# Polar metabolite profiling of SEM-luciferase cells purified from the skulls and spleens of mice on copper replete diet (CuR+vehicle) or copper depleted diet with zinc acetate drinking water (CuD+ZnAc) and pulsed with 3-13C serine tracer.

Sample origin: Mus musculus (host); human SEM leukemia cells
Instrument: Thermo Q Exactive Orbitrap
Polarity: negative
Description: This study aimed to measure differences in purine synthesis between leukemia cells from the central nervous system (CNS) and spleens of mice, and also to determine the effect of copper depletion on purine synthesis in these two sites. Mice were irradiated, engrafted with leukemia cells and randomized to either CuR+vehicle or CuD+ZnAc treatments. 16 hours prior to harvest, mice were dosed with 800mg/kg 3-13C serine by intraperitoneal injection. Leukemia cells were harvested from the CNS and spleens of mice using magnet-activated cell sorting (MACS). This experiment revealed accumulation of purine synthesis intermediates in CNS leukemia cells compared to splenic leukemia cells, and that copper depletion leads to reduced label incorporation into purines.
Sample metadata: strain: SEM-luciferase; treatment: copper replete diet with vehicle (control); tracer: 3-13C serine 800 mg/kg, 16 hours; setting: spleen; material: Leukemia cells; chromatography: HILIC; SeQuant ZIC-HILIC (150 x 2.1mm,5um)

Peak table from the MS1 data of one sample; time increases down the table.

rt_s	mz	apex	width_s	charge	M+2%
405	395.065	8.0e5	12	-	-
405	164.039	5.2e5	15	-	-
405	122.025	4.5e5	72	-	-
405	383.102	3.1e5	8	-	-
405	432.085	2.8e5	6	-	-
406	173.082	7.5e5	18	-	-
406	363.095	4.2e5	43	-	-
406	215.033	3.7e5	17	-	-
406	377.060	3.4e5	7	-	-
406	168.019	2.8e5	9	-	-
406	870.592	2.3e5	14	-	-
406	214.986	2.1e5	8	-	-
408	351.075	1.8e6	10	-	-
408	312.173	1.4e6	71	-	-
408	201.052	1.3e6	18	-	-
408	433.081	1.1e6	14	-	-
408	380.053	5.8e5	32	-	-
408	227.202	5.5e5	62	-	-
408	350.079	4.9e5	9	-	-
409	367.070	3.1e6	20	1	-
409	362.043	1.9e6	28	-	-
409	349.015	1.3e6	15	1	-
409	323.080	9.9e5	20	-	-
409	137.941	7.6e5	60	-	-
409	277.038	7.1e5	24	-	-
409	151.997	6.1e5	10	-	-
409	125.900	5.8e5	18	-	-
409	293.069	4.0e5	16	-	-
409	98.490	2.3e5	12	-	-
409	160.062	2.2e5	9	-	-
410	248.974	2.7e6	115	-	-
410	365.055	1.8e6	41	-	-
410	258.024	9.5e5	17	-	-
410	199.991	9.2e5	28	-	-
410	197.978	7.6e5	31	-	-
410	221.083	6.7e5	66	-	-
410	163.017	5.8e5	10	-	-
410	383.065	5.1e5	10	-	-
410	207.013	3.9e5	72	-	-
410	80.012	3.8e5	53	-	-
